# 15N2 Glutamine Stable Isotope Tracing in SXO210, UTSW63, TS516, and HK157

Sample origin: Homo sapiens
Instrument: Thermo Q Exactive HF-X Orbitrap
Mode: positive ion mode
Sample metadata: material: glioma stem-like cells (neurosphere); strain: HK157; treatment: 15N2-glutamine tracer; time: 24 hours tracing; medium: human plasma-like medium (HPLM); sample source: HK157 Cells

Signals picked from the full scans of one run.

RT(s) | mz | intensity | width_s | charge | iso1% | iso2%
467 | 441.995 | 3.2e5 | 6 | - | - | -
467 | 539.020 | 3.2e5 | 3 | - | - | -
467 | 495.924 | 3.1e5 | 7 | - | - | -
467 | 108.011 | 3.1e5 | 6 | - | - | -
467 | 269.127 | 3.1e5 | 8 | - | - | -
467 | 545.026 | 3.0e5 | 5 | - | - | -
467 | 626.947 | 2.3e5 | 6 | - | - | -
467 | 84.040 | 2.1e5 | 8 | - | - | -
467 | 294.999 | 2.0e5 | 6 | - | - | -
467 | 300.859 | 1.9e5 | 10 | - | - | -
467 | 146.092 | 1.9e5 | 13 | - | - | -
467 | 84.039 | 1.5e5 | 7 | - | - | -
467 | 82.065 | 1.4e5 | 8 | - | - | -
467 | 149.999 | 1.4e5 | 5 | - | - | -
467 | 77.566 | 1.4e5 | 8 | - | - | -
467 | 171.981 | 1.2e5 | 6 | - | - | -
467 | 72.483 | 1.1e5 | 13 | - | - | -
469 | 463.977 | 4.1e5 | 7 | - | - | -
469 | 381.078 | 2.8e5 | 11 | - | - | -
469 | 642.920 | 2.6e5 | 7 | - | - | -
469 | 257.136 | 2.6e5 | 6 | - | - | -
469 | 129.066 | 2.6e5 | 10 | - | - | -
469 | 223.063 | 1.5e5 | 27 | - | - | -
469 | 112.039 | 1.4e5 | 7 | - | - | -
469 | 203.930 | 1.2e5 | 7 | - | - | -
470 | 224.834 | 4.2e5 | 14 | - | - | -
470 | 316.054 | 3.1e5 | 5 | - | - | -
470 | 114.073 | 2.1e5 | 15 | - | - | -
471 | 338.035 | 3.6e5 | 6 | - | - | -
471 | 524.056 | 2.4e5 | 10 | - | - | -
471 | 369.018 | 2.4e5 | 5 | - | - | -
471 | 506.086 | 2.4e5 | 3 | - | - | -
471 | 315.126 | 2.1e5 | 5 | - | - | -
471 | 522.060 | 1.9e5 | 5 | - | - | -
471 | 369.984 | 1.4e5 | 5 | - | - | -
471 | 384.992 | 1.3e5 | 7 | - | - | -
471 | 833.092 | 1.3e5 | 5 | - | - | -
471 | 402.178 | 1.2e5 | 21 | - | - | -
472 | 152.031 | 4.6e5 | 8 | - | - | -
472 | 147.070 | 4.1e5 | 8 | - | - | -
472 | 542.066 | 3.9e5 | 11 | - | - | -
472 | 586.030 | 3.8e5 | 8 | - | - | -
472 | 708.077 | 3.3e5 | 5 | - | - | -
472 | 205.129 | 2.8e5 | 9 | - | - | -
472 | 167.021 | 2.5e5 | 6 | - | - | -
472 | 147.091 | 2.0e5 | 11 | - | - | -
473 | 527.141 | 4.7e5 | 5 | - | - | -
473 | 702.069 | 4.0e5 | 9 | - | - | -
473 | 543.114 | 3.5e5 | 6 | - | - | -
473 | 337.108 | 2.8e5 | 6 | - | - | -
473 | 391.037 | 2.7e5 | 7 | - | - | -
473 | 130.058 | 2.4e5 | 10 | - | - | -
473 | 225.053 | 2.2e5 | 10 | - | - | -
473 | 602.003 | 2.1e5 | 5 | - | - | -
473 | 724.052 | 1.9e5 | 6 | - | - | -
473 | 428.035 | 1.8e5 | 8 | - | - | -
473 | 93.021 | 1.2e5 | 7 | - | - | -
474 | 123.055 | 3.8e5 | 28 | - | - | -
474 | 448.996 | 1.0e5 | 5 | - | - | -
475 | 165.050 | 1.9e5 | 24 | - | - | -
477 | 87.044 | 1.1e5 | 8 | - | - | -
477 | 495.099 | 6.8e4 | 7 | - | - | -
478 | 361.048 | 2.0e5 | 5 | - | - | -
478 | 345.075 | 1.7e5 | 7 | - | - | -
478 | 250.956 | 1.1e5 | 7 | - | - | -
478 | 98.919 | 7.2e4 | 9 | - | - | -
478 | 145.097 | 6.5e4 | 12 | - | - | -
478 | 344.065 | 6.0e4 | 6 | - | - | -
478 | 72.044 | 3.4e4 | 8 | - | - | -
479 | 473.118 | 1.5e5 | 8 | - | - | -
479 | 194.996 | 9.5e4 | 7 | - | - | -
479 | 363.006 | 7.7e4 | 6 | - | - | -
479 | 133.089 | 7.2e4 | 7 | - | - | -
479 | 74.024 | 5.5e4 | 7 | - | - | -
479 | 104.992 | 5.0e4 | 6 | - | - | -
479 | 133.052 | 4.4e4 | 5 | - | - | -
479 | 385.152 | 4.0e4 | 6 | - | - | -
479 | 211.037 | 3.4e4 | 6 | - | - | -
480 | 269.017 | 3.6e5 | 18 | - | - | -
480 | 116.034 | 3.1e5 | 7 | - | - | -
480 | 80.948 | 2.5e5 | 12 | - | - | -
480 | 208.972 | 2.2e5 | 8 | - | - | -
480 | 331.059 | 2.0e5 | 5 | - | - | -
480 | 347.033 | 1.8e5 | 6 | - | - | -
480 | 133.032 | 1.1e5 | 6 | - | - | -
480 | 227.063 | 5.5e4 | 10 | - | - | -
480 | 190.107 | 4.9e4 | 6 | - | - | -
480 | 134.057 | 4.2e4 | 5 | - | - | -
480 | 404.991 | 2.7e4 | 5 | - | - | -
481 | 82.945 | 7.1e4 | 10 | - | - | -
481 | 234.982 | 5.7e4 | 6 | - | - | -
481 | 271.016 | 5.1e4 | 6 | - | - | -
481 | 338.883 | 3.9e4 | 6 | - | - | -
481 | 115.094 | 2.5e4 | 6 | - | - | -
482 | 77.042 | 1.9e5 | 7 | - | - | -
482 | 360.089 | 1.4e5 | 5 | - | - | -
482 | 120.003 | 1.4e5 | 5 | - | - | -
482 | 76.027 | 9.5e4 | 7 | - | - | -
482 | 78.955 | 6.9e4 | 12 | - | - | -
482 | 154.016 | 6.8e4 | 6 | - | - | -
482 | 172.152 | 4.6e4 | 8 | - | - | -
484 | 118.061 | 4.3e5 | 6 | - | - | -
484 | 76.052 | 1.8e5 | 6 | - | - | -
484 | 76.027 | 1.5e5 | 5 | - | - | -
484 | 104.088 | 1.4e5 | 12 | - | - | -
484 | 76.041 | 1.3e5 | 6 | - | - | -
484 | 76.035 | 4.0e4 | 5 | - | - | -
484 | 156.113 | 3.9e4 | 8 | - | - | -
484 | 144.927 | 2.8e4 | 7 | - | - | -
485 | 264.013 | 1.5e5 | 7 | - | - | -
485 | 111.055 | 9.4e4 | 6 | - | - | -
486 | 300.005 | 2.5e5 | 11 | - | - | -
486 | 104.126 | 2.0e5 | 24 | - | - | -
486 | 449.087 | 1.8e5 | 6 | - | - | -
486 | 75.056 | 1.5e5 | 8 | - | - | -
486 | 257.136 | 1.4e5 | 3 | - | - | -
486 | 146.981 | 1.3e5 | 10 | - | - | -
487 | 185.069 | 3.6e5 | 5 | - | - | -
487 | 405.093 | 3.1e5 | 6 | - | - | -
487 | 228.036 | 2.0e5 | 8 | - | - | -
487 | 573.075 | 1.4e5 | 9 | - | - | -
487 | 199.180 | 9.9e4 | 9 | - | - | -
487 | 148.114 | 9.3e4 | 7 | - | - | -
488 | 263.049 | 2.4e5 | 8 | - | - | -
488 | 284.031 | 2.3e5 | 14 | - | - | -
488 | 666.129 | 2.2e5 | 10 | - | - | -
488 | 142.032 | 1.9e5 | 9 | - | - | -
488 | 348.069 | 1.7e5 | 9 | - | - | -
488 | 184.730 | 1.6e5 | 6 | - | - | -
488 | 366.023 | 1.4e5 | 10 | - | - | -
488 | 421.109 | 1.2e5 | 7 | - | - | -
488 | 183.420 | 1.2e5 | 6 | - | - | -
488 | 366.143 | 6.9e4 | 7 | - | - | -
489 | 491.155 | 4.2e5 | 6 | - | - | -
489 | 224.833 | 3.8e5 | 16 | - | - | -
489 | 162.021 | 2.8e5 | 9 | - | - | -
489 | 557.101 | 2.5e5 | 10 | - | - | -
489 | 254.018 | 1.7e5 | 7 | - | - | -
489 | 88.021 | 1.4e5 | 8 | - | - | -
489 | 77.022 | 1.3e5 | 9 | - | - | -
489 | 140.985 | 1.2e5 | 30 | - | - | -
489 | 244.010 | 8.9e4 | 10 | - | - | -
489 | 77.634 | 7.6e4 | 17 | - | - | -
489 | 97.039 | 7.5e4 | 6 | - | - | -
490 | 238.044 | 4.1e5 | 9 | - | - | -
490 | 184.062 | 3.5e5 | 8 | - | - | -
490 | 309.088 | 3.0e5 | 7 | - | - | -
490 | 77.021 | 2.2e5 | 8 | - | - | -
490 | 150.013 | 9.2e4 | 8 | - | - | -
492 | 100.021 | 3.6e5 | 8 | - | - | -
492 | 659.136 | 3.0e5 | 8 | - | - | -
492 | 291.063 | 2.6e5 | 7 | - | - | -
492 | 340.027 | 2.0e5 | 15 | - | - | -
492 | 290.079 | 1.7e5 | 9 | - | - | -
492 | 386.067 | 1.7e5 | 9 | - | - | -
492 | 697.092 | 1.5e5 | 8 | - | - | -
492 | 369.121 | 8.6e4 | 10 | - | - | -
493 | 384.002 | 2.3e5 | 11 | - | - | -
493 | 136.061 | 2.2e5 | 49 | - | - | -
493 | 681.118 | 1.8e5 | 10 | - | - | -
493 | 300.859 | 1.5e5 | 17 | - | - | -
493 | 703.101 | 1.3e5 | 5 | - | - | -
494 | 390.009 | 4.5e5 | 10 | - | - | -
494 | 224.831 | 3.7e5 | 11 | - | - | -
494 | 375.089 | 2.2e5 | 9 | - | - | -
494 | 405.983 | 2.0e5 | 10 | - | - | -
494 | 112.086 | 1.7e5 | 36 | - | - | -
494 | 99.055 | 1.5e5 | 35 | - | - | -
494 | 431.084 | 1.5e5 | 18 | - | - | -
494 | 235.151 | 1.1e5 | 6 | - | - | -
494 | 543.069 | 1.0e5 | 8 | - | - | -
494 | 397.071 | 1.0e5 | 9 | - | - | -
495 | 154.016 | 3.6e5 | 6 | - | - | -
495 | 115.086 | 1.6e5 | 8 | - | - | -
495 | 405.196 | 1.4e5 | 8 | - | - | -
495 | 205.081 | 1.3e5 | 8 | - | - | -
495 | 300.861 | 1.2e5 | 7 | - | - | -
495 | 130.056 | 1.2e5 | 6 | - | - | -
495 | 177.100 | 1.1e5 | 8 | - | - | -
495 | 148.534 | 9.6e4 | 7 | - | - | -
495 | 77.577 | 8.5e4 | 17 | - | - | -
495 | 258.109 | 7.1e4 | 8 | - | - | -
495 | 100.112 | 6.2e4 | 17 | - | - | -
496 | 171.112 | 2.6e5 | 195 | - | - | -
496 | 171.076 | 2.5e5 | 8 | - | - | -
496 | 223.972 | 2.4e5 | 7 | - | - | -
496 | 114.055 | 2.2e5 | 10 | - | - | -
496 | 403.131 | 1.5e5 | 11 | - | - | -
496 | 111.055 | 9.4e4 | 9 | - | - | -
496 | 559.043 | 8.2e4 | 7 | - | - | -
497 | 210.079 | 4.1e5 | 8 | - | - | -
497 | 377.032 | 3.3e5 | 8 | - | - | -
497 | 149.057 | 3.3e5 | 7 | - | - | -
497 | 131.033 | 2.9e5 | 7 | - | - | -
497 | 370.002 | 2.6e5 | 7 | - | - | -
497 | 82.065 | 2.5e5 | 5 | - | - | -
497 | 208.117 | 1.9e5 | 10 | - | - | -
497 | 227.063 | 1.1e5 | 18 | - | - | -
497 | 147.589 | 1.1e5 | 7 | - | - | -
497 | 77.622 | 1.0e5 | 17 | - | - | -
497 | 187.126 | 8.8e4 | 7 | - | - | -
497 | 80.308 | 8.3e4 | 13 | - | - | -
497 | 101.071 | 8.3e4 | 27 | - | - | -
498 | 383.040 | 4.0e5 | 6 | - | - | -
498 | 214.005 | 3.9e5 | 7 | - | - | -
498 | 226.037 | 2.9e5 | 7 | - | - | -
498 | 504.178 | 1.3e5 | 5 | - | - | -
498 | 169.058 | 8.9e4 | 9 | - | - | -
498 | 113.107 | 7.8e4 | 5 | - | - | -
500 | 229.979 | 3.0e5 | 7 | - | - | -
500 | 399.013 | 2.8e5 | 8 | - | - | -
500 | 245.953 | 1.8e5 | 6 | - | - | -
500 | 199.180 | 1.1e5 | 3 | - | - | -
500 | 246.155 | 6.1e4 | 15 | - | - | -
501 | 336.139 | 2.0e5 | 9 | - | - | -
501 | 98.060 | 1.6e5 | 7 | - | - | -
502 | 144.065 | 3.1e5 | 9 | - | - | -
502 | 276.165 | 7.2e4 | 7 | - | - | -
502 | 363.016 | 6.6e4 | 7 | - | - | -
502 | 112.112 | 5.4e4 | 13 | - | - | -
502 | 277.061 | 3.5e4 | 7 | - | - | -
503 | 376.093 | 5.5e4 | 6 | - | - | -
503 | 361.073 | 4.4e4 | 7 | - | - | -
503 | 195.122 | 3.7e4 | 12 | - | - | -
504 | 511.095 | 1.3e5 | 8 | - | - | -
504 | 212.021 | 5.8e4 | 7 | - | - | -
504 | 252.048 | 5.7e4 | 7 | - | - | -
504 | 135.041 | 5.0e4 | 5 | - | - | -
504 | 352.027 | 2.9e4 | 9 | - | - | -
505 | 116.034 | 3.0e5 | 7 | - | - | -
505 | 370.983 | 2.7e5 | 7 | - | - | -
505 | 199.990 | 2.7e5 | 9 | - | - | -
505 | 333.027 | 2.5e5 | 6 | - | - | -
505 | 349.000 | 2.5e5 | 6 | - | - | -
505 | 215.964 | 2.3e5 | 8 | - | - | -
505 | 260.073 | 2.2e5 | 7 | - | - | -
505 | 209.956 | 2.1e5 | 7 | - | - | -
505 | 276.047 | 1.7e5 | 7 | - | - | -
505 | 355.008 | 1.6e5 | 6 | - | - | -
505 | 364.974 | 1.1e5 | 5 | - | - | -
505 | 386.956 | 1.1e5 | 7 | - | - | -
505 | 156.026 | 1.0e5 | 5 | - | - | -
505 | 104.109 | 9.6e4 | 17 | - | - | -
505 | 231.937 | 9.6e4 | 7 | - | - | -
505 | 271.103 | 7.4e4 | 8 | - | - | -
505 | 392.964 | 7.2e4 | 6 | - | - | -
505 | 238.091 | 7.1e4 | 5 | - | - | -
505 | 376.991 | 6.5e4 | 5 | - | - | -
505 | 431.070 | 5.9e4 | 6 | - | - | -
505 | 533.076 | 5.5e4 | 6 | - | - | -
505 | 547.983 | 5.2e4 | 5 | - | - | -
505 | 347.166 | 5.1e4 | 5 | - | - | -
505 | 408.938 | 4.8e4 | 6 | - | - | -
505 | 476.159 | 4.0e4 | 5 | - | - | -
505 | 164.091 | 3.7e4 | 8 | - | - | -
505 | 89.034 | 2.6e4 | 10 | - | - | -
506 | 231.097 | 2.5e5 | 9 | - | - | -
506 | 464.080 | 2.3e5 | 6 | 1 | 16 | -
506 | 330.045 | 1.1e5 | 8 | - | - | -
506 | 486.062 | 9.3e4 | 7 | - | - | -
506 | 524.018 | 6.5e4 | 5 | - | - | -
506 | 552.008 | 5.7e4 | 6 | - | - | -
506 | 545.999 | 5.5e4 | 7 | - | - | -
506 | 530.025 | 5.0e4 | 6 | - | - | -
506 | 273.922 | 4.9e4 | 9 | - | - | -
506 | 251.940 | 4.3e4 | 5 | - | - | -
506 | 567.982 | 3.9e4 | 6 | - | - | -
506 | 345.085 | 3.7e4 | 7 | - | - | -
506 | 322.999 | 3.4e4 | 6 | - | - | -
506 | 122.088 | 2.7e4 | 15 | - | - | -
508 | 508.044 | 1.1e5 | 8 | - | - | -
508 | 130.159 | 7.6e4 | 16 | - | - | -
508 | 159.087 | 7.5e4 | 8 | - | - | -
508 | 308.063 | 6.2e4 | 7 | - | - | -
508 | 328.080 | 4.2e4 | 12 | - | - | -
508 | 314.074 | 4.0e4 | 7 | - | - | -
508 | 257.948 | 3.6e4 | 8 | - | - | -
508 | 199.998 | 3.3e4 | 9 | - | - | -
508 | 218.149 | 3.2e4 | 15 | - | - | -
508 | 186.123 | 3.2e4 | 12 | - | - | -
508 | 638.125 | 3.0e4 | 7 | - | - | -
509 | 276.118 | 1.3e5 | 8 | - | - | -
509 | 661.079 | 6.8e4 | 9 | - | - | -
509 | 335.036 | 4.4e4 | 7 | - | - | -
509 | 705.043 | 3.7e4 | 6 | - | - | -
509 | 298.100 | 3.5e4 | 7 | - | - | -
509 | 289.896 | 2.7e4 | 7 | - | - | -
510 | 368.999 | 3.9e5 | 8 | - | - | -
510 | 375.007 | 2.7e5 | 8 | - | - | -
510 | 372.070 | 2.2e5 | 11 | - | - | -
510 | 96.921 | 1.8e5 | 11 | - | - | -
510 | 78.955 | 1.8e5 | 13 | - | - | -
510 | 390.981 | 1.7e5 | 7 | - | - | -
510 | 112.895 | 1.0e5 | 8 | - | - | -
510 | 94.929 | 9.9e4 | 11 | - | - | -
510 | 285.118 | 9.3e4 | 9 | - | - | -
510 | 287.053 | 6.6e4 | 11 | - | - | -
510 | 346.019 | 6.2e4 | 12 | - | - | -
510 | 304.898 | 6.0e4 | 11 | - | - | -
510 | 412.962 | 5.4e4 | 7 | - | - | -
510 | 328.124 | 4.8e4 | 14 | - | - | -
510 | 278.902 | 4.5e4 | 7 | - | - | -
510 | 396.989 | 4.2e4 | 6 | - | - | -
510 | 244.932 | 3.6e4 | 13 | - | - | -
510 | 316.068 | 3.4e4 | 9 | - | - | -
510 | 193.001 | 3.3e4 | 22 | - | - | -
510 | 359.027 | 2.8e4 | 8 | - | - | -
510 | 317.063 | 2.4e4 | 9 | - | - | -
511 | 128.953 | 2.5e5 | 8 | - | - | -
511 | 80.948 | 1.8e5 | 9 | - | - | -
511 | 310.112 | 8.8e4 | 9 | - | - | -
511 | 349.054 | 6.5e4 | 8 | - | - | -
511 | 292.101 | 6.5e4 | 8 | - | - | -
511 | 322.909 | 5.3e4 | 7 | - | - | -
511 | 320.872 | 5.1e4 | 7 | - | - | -
511 | 683.060 | 5.1e4 | 8 | - | - | -
511 | 305.016 | 5.1e4 | 9 | - | - | -
511 | 282.117 | 4.9e4 | 9 | - | - | -
511 | 82.945 | 4.8e4 | 8 | - | - | -
511 | 289.161 | 4.1e4 | 9 | - | - | -
511 | 390.080 | 3.8e4 | 9 | - | - | -
512 | 144.927 | 3.5e5 | 9 | - | - | -
512 | 160.901 | 1.6e5 | 9 | - | - | -
512 | 205.081 | 1.5e5 | 9 | - | - | -
512 | 217.081 | 1.0e5 | 7 | - | - | -
512 | 98.919 | 4.7e4 | 14 | - | - | -
512 | 260.906 | 4.0e4 | 11 | - | - | -
512 | 382.875 | 3.6e4 | 6 | - | - | -
512 | 126.022 | 2.4e4 | 9 | - | - | -
514 | 315.066 | 1.7e5 | 12 | - | - | -
514 | 262.150 | 6.4e4 | 13 | - | - | -
514 | 337.047 | 6.4e4 | 9 | - | - | -
514 | 338.883 | 4.2e4 | 9 | - | - | -
514 | 359.028 | 3.7e4 | 5 | - | - | -
514 | 255.037 | 3.1e4 | 7 | - | - | -
514 | 114.893 | 2.9e4 | 8 | - | - | -
514 | 373.097 | 2.6e4 | 13 | - | - | -
514 | 273.118 | 2.3e4 | 9 | - | - | -
515 | 179.981 | 2.0e5 | 4 | - | - | -
515 | 531.999 | 4.0e4 | 7 | - | - | -
515 | 204.097 | 2.5e4 | 13 | - | - | -
515 | 338.340 | 2.4e4 | 21 | - | - | -
516 | 207.971 | 2.0e5 | 13 | - | - | -
516 | 494.043 | 1.1e5 | 9 | - | - | -
516 | 239.919 | 8.2e4 | 13 | - | - | -
516 | 345.958 | 7.4e4 | 10 | - | - | -
516 | 124.937 | 4.7e4 | 12 | - | - | -
516 | 367.940 | 3.6e4 | 8 | - | - | -
516 | 198.943 | 2.8e4 | 9 | - | - | -
516 | 223.080 | 2.8e4 | 14 | - | - | -
517 | 228.026 | 3.2e5 | 7 | - | - | -
517 | 472.062 | 2.5e5 | 10 | - | - | -
517 | 223.945 | 2.1e5 | 12 | - | - | -
517 | 205.034 | 1.3e5 | 12 | - | - | -
517 | 468.966 | 1.3e5 | 7 | - | - | -
517 | 279.940 | 7.7e4 | 10 | - | - | -
517 | 446.984 | 6.3e4 | 8 | - | - | -
517 | 339.948 | 6.2e4 | 14 | - | - | -
517 | 380.938 | 6.1e4 | 8 | - | - | -
517 | 613.956 | 5.8e4 | 6 | - | - | -
517 | 484.940 | 5.8e4 | 7 | - | - | -
517 | 379.941 | 5.5e4 | 13 | - | - | -
517 | 219.097 | 5.3e4 | 7 | - | - | -
517 | 172.060 | 5.3e4 | 5 | - | - | -
517 | 363.968 | 5.0e4 | 8 | - | - | -
517 | 402.948 | 4.6e4 | 8 | - | - | -
517 | 300.058 | 3.7e4 | 8 | - | - | -
517 | 166.086 | 3.0e4 | 9 | - | - | -
517 | 119.081 | 2.9e4 | 22 | - | - | -
517 | 426.967 | 2.9e4 | 7 | - | - | -
518 | 327.008 | 3.8e5 | 8 | - | - | -
518 | 348.990 | 2.2e5 | 8 | - | - | -
518 | 120.966 | 2.1e5 | 9 | - | - | -
518 | 364.993 | 2.0e5 | 10 | - | - | -
518 | 364.964 | 1.9e5 | 8 | - | - | -
518 | 343.011 | 1.8e5 | 10 | - | - | -
518 | 342.982 | 1.6e5 | 8 | - | - | -
518 | 217.937 | 1.3e5 | 8 | - | - | -
518 | 488.000 | 1.2e5 | 7 | - | - | -
518 | 424.062 | 1.1e5 | 6 | - | - | -
518 | 369.007 | 9.4e4 | 8 | - | - | -
518 | 260.052 | 8.9e4 | 7 | - | - | -
518 | 263.966 | 8.6e4 | 14 | - | - | -
518 | 262.102 | 8.1e4 | 5 | - | - | -
518 | 386.974 | 6.9e4 | 8 | - | - | -
518 | 509.983 | 6.6e4 | 6 | - | - | -
518 | 573.962 | 6.0e4 | 5 | - | - | -
518 | 527.964 | 5.7e4 | 7 | - | - | -
518 | 261.155 | 5.7e4 | 7 | - | - | -
518 | 203.962 | 5.3e4 | 6 | - | - | -
518 | 569.992 | 5.3e4 | 5 | - | - | -
518 | 516.025 | 5.2e4 | 14 | - | - | -
518 | 511.990 | 4.6e4 | 6 | - | - | -
518 | 506.922 | 4.6e4 | 9 | - | - | -
518 | 503.974 | 4.2e4 | 6 | - | - | -
518 | 323.976 | 3.8e4 | 14 | - | - | -
518 | 122.088 | 3.3e4 | 16 | - | - | -
518 | 129.102 | 3.3e4 | 10 | - | - | -
518 | 386.945 | 3.3e4 | 7 | - | - | -
518 | 345.086 | 3.2e4 | 6 | - | - | -
